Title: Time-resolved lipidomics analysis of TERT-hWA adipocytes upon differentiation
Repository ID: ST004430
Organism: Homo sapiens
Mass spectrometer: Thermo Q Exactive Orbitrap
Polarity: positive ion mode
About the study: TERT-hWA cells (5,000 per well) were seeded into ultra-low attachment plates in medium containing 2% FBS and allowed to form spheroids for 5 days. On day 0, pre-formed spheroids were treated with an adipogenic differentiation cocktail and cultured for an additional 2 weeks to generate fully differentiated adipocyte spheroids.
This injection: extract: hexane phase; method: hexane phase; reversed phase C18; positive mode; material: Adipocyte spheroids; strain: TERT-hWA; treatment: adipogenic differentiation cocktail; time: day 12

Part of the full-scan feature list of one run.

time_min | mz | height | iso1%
14.63 | 785.625 | 7.5e4 | -
14.63 | 468.816 | 5.6e4 | -
14.63 | 825.660 | 5.6e4 | -
14.63 | 380.280 | 4.9e4 | -
14.63 | 269.136 | 4.9e4 | -
14.68 | 863.676 | 1.0e5 | 71
14.72 | 799.644 | 1.1e5 | 72
14.72 | 858.719 | 8.7e4 | -
14.72 | 795.691 | 6.2e4 | -
14.72 | 521.457 | 5.8e4 | -
14.72 | 311.256 | 5.4e4 | -
14.72 | 252.998 | 5.0e4 | -
14.72 | 499.905 | 4.3e4 | -
14.77 | 831.648 | 1.8e5 | 53
14.77 | 789.657 | 6.2e4 | -
14.77 | 777.814 | 4.5e4 | -
14.81 | 855.648 | 2.5e5 | 58
14.81 | 640.588 | 7.6e4 | -
14.81 | 252.181 | 4.9e4 | -
14.81 | 346.010 | 4.2e4 | -
14.86 | 787.642 | 1.2e5 | -
14.86 | 758.630 | 1.1e5 | -
14.86 | 737.573 | 8.4e4 | -
14.86 | 733.618 | 6.5e4 | -
14.86 | 402.825 | 5.6e4 | -
14.86 | 271.116 | 5.0e4 | -
14.86 | 752.791 | 4.8e4 | -
14.90 | 782.687 | 1.4e5 | 45
14.90 | 881.661 | 1.3e5 | 54
14.90 | 694.719 | 1.1e5 | -
14.90 | 889.691 | 1.0e5 | 47
14.90 | 277.216 | 9.4e4 | -
14.90 | 768.671 | 5.9e4 | -
14.90 | 470.813 | 5.6e4 | -
14.90 | 313.162 | 5.2e4 | -
14.90 | 310.913 | 5.0e4 | -
14.90 | 251.164 | 4.6e4 | -
14.95 | 462.147 | 6.9e4 | -
14.95 | 852.727 | 5.1e4 | -
14.95 | 335.221 | 4.8e4 | -
14.99 | 619.529 | 1.1e5 | -
14.99 | 614.573 | 9.2e4 | -
14.99 | 267.158 | 5.5e4 | -
15.03 | 409.331 | 3.7e5 | 27
15.03 | 411.347 | 2.1e5 | -
15.03 | 1077.832 | 1.5e5 | 78
15.03 | 849.545 | 1.1e5 | -
15.03 | 745.514 | 1.1e5 | -
15.03 | 821.648 | 9.8e4 | -
15.03 | 823.526 | 9.6e4 | -
15.03 | 281.165 | 6.1e4 | -
15.08 | 752.676 | 3.9e5 | 62
15.08 | 738.659 | 3.6e5 | 52
15.08 | 804.531 | 2.6e5 | -
15.08 | 549.488 | 2.3e5 | -
15.08 | 850.751 | 1.7e5 | 57
15.08 | 648.629 | 1.6e5 | -
15.08 | 687.616 | 1.4e5 | -
15.08 | 756.543 | 1.3e5 | -
15.08 | 367.227 | 1.1e5 | -
15.08 | 809.486 | 1.0e5 | -
15.08 | 687.505 | 9.1e4 | -
15.08 | 772.644 | 8.7e4 | -
15.08 | 798.683 | 8.5e4 | -
15.08 | 884.735 | 7.9e4 | -
15.08 | 682.487 | 6.9e4 | -
15.08 | 752.641 | 6.7e4 | -
15.08 | 429.319 | 5.3e4 | -
15.08 | 736.545 | 4.9e4 | -
15.08 | 285.298 | 4.2e4 | -
15.12 | 974.813 | 5.2e4 | -
15.12 | 265.180 | 4.4e4 | -
15.17 | 572.505 | 1.4e5 | -
15.17 | 814.607 | 9.8e4 | -
15.26 | 765.604 | 3.9e5 | 52
15.26 | 891.707 | 1.8e5 | -
15.26 | 886.751 | 1.7e5 | -
15.26 | 788.677 | 1.5e5 | -
15.26 | 781.577 | 1.2e5 | 71
15.26 | 824.734 | 6.2e4 | -
15.30 | 760.823 | 1.4e5 | -
15.30 | 849.738 | 8.1e4 | -
15.30 | 438.349 | 5.3e4 | -
15.30 | 276.879 | 4.9e4 | -
15.35 | 727.585 | 4.2e5 | 52
15.35 | 750.661 | 1.8e5 | -
15.35 | 853.690 | 8.7e4 | -
15.35 | 783.533 | 7.1e4 | -
15.35 | 274.201 | 5.9e4 | -
15.35 | 821.724 | 5.1e4 | -
15.35 | 271.153 | 5.1e4 | -
15.39 | 743.559 | 1.2e5 | -
15.39 | 892.710 | 1.0e5 | -
15.39 | 915.706 | 6.7e4 | -
15.39 | 351.330 | 5.5e4 | -
15.39 | 335.222 | 5.4e4 | -
15.39 | 514.876 | 4.8e4 | -
15.39 | 604.791 | 4.6e4 | -
15.43 | 686.621 | 2.0e5 | -
15.43 | 829.628 | 1.6e5 | -
15.43 | 383.316 | 1.6e5 | -
15.43 | 344.105 | 7.3e4 | -
15.43 | 334.332 | 5.7e4 | -
15.43 | 318.191 | 5.3e4 | -
15.48 | 821.518 | 2.1e5 | 58
15.48 | 828.621 | 1.8e5 | -
15.48 | 740.677 | 1.1e5 | -
15.48 | 910.751 | 5.4e4 | -
15.48 | 402.825 | 5.4e4 | -
15.48 | 300.217 | 4.9e4 | -
15.48 | 301.162 | 4.8e4 | -
15.52 | 855.705 | 1.4e5 | 53
15.52 | 786.661 | 1.1e5 | -
15.52 | 852.765 | 8.9e4 | -
15.52 | 256.851 | 6.3e4 | -
15.52 | 877.770 | 6.2e4 | -
15.52 | 415.273 | 5.9e4 | -
15.52 | 916.710 | 4.9e4 | -
15.57 | 724.645 | 4.2e5 | 51
15.57 | 717.544 | 3.3e5 | 44
15.57 | 489.395 | 8.4e4 | -
15.57 | 429.319 | 4.4e4 | -
15.61 | 779.530 | 2.9e5 | 52
15.61 | 755.561 | 2.8e5 | 57
15.61 | 748.646 | 1.9e5 | 54
15.61 | 753.601 | 1.2e5 | -
15.61 | 912.767 | 1.0e5 | -
15.61 | 640.589 | 8.6e4 | -
15.61 | 376.060 | 5.8e4 | -
15.61 | 408.917 | 5.5e4 | -
15.61 | 505.365 | 5.1e4 | -
15.61 | 536.803 | 5.1e4 | -
15.66 | 803.580 | 2.1e5 | -
15.66 | 830.637 | 1.6e5 | 51
15.66 | 826.657 | 1.5e5 | -
15.66 | 554.463 | 6.7e4 | -
15.66 | 465.378 | 6.6e4 | -
15.66 | 269.136 | 4.8e4 | -
15.70 | 733.614 | 2.9e5 | -
15.70 | 670.598 | 1.8e5 | 53
15.70 | 917.721 | 1.1e5 | 67
15.70 | 835.592 | 1.1e5 | -
15.70 | 675.555 | 9.9e4 | -
15.70 | 896.798 | 5.4e4 | -
15.75 | 847.740 | 1.6e5 | 81
15.75 | 575.505 | 1.2e5 | -
15.75 | 257.190 | 7.0e4 | -
15.75 | 348.990 | 5.7e4 | -
15.79 | 743.560 | 9.4e4 | -
15.84 | 778.578 | 2.6e5 | 66
15.84 | 829.729 | 1.5e5 | 54
15.84 | 799.507 | 1.3e5 | -
15.84 | 783.534 | 1.2e5 | -
15.84 | 573.488 | 6.7e4 | -
15.88 | 549.488 | 3.5e5 | 36
15.88 | 821.723 | 3.0e5 | 63
15.88 | 547.473 | 1.7e5 | -
15.92 | 810.719 | 3.4e5 | 55
15.92 | 815.673 | 2.7e5 | -
15.92 | 877.770 | 7.7e4 | -
15.92 | 804.711 | 5.9e4 | -
15.97 | 846.756 | 1.1e5 | -
15.97 | 777.680 | 8.7e4 | -
15.97 | 909.694 | 8.1e4 | -
15.97 | 853.769 | 6.3e4 | -
15.97 | 453.398 | 5.8e4 | -
15.97 | 869.790 | 5.2e4 | -
16.10 | 883.679 | 3.7e5 | 58
16.10 | 857.663 | 2.8e5 | 62
16.10 | 980.279 | 2.8e5 | 94
16.10 | 838.694 | 2.4e5 | -
16.10 | 843.648 | 1.3e5 | -
16.10 | 876.769 | 1.3e5 | -
16.10 | 840.699 | 1.2e5 | -
16.10 | 887.754 | 1.2e5 | -
16.10 | 835.605 | 8.9e4 | -
16.15 | 794.723 | 3.6e5 | 47
16.15 | 780.708 | 1.9e5 | 70
16.15 | 812.677 | 1.6e5 | -
16.15 | 437.363 | 1.5e5 | -
16.15 | 773.542 | 7.9e4 | -
16.15 | 817.635 | 7.2e4 | -
16.15 | 252.181 | 6.6e4 | -
16.15 | 946.844 | 6.5e4 | -
16.15 | 818.725 | 5.8e4 | -
16.15 | 253.216 | 5.8e4 | -
16.19 | 809.608 | 2.2e5 | 44
16.19 | 710.579 | 1.2e5 | -
16.19 | 715.651 | 6.9e4 | -
16.24 | 529.462 | 4.1e5 | 38
16.24 | 664.588 | 1.8e5 | -
16.24 | 669.544 | 1.3e5 | -
16.24 | 692.620 | 1.1e5 | -
16.24 | 1105.863 | 8.4e4 | 92
16.24 | 497.425 | 4.8e4 | -
16.28 | 883.736 | 1.1e5 | 67
16.32 | 878.781 | 1.8e5 | 53
16.32 | 736.577 | 1.3e5 | -
16.32 | 806.724 | 1.2e5 | -
16.32 | 793.706 | 8.5e4 | -
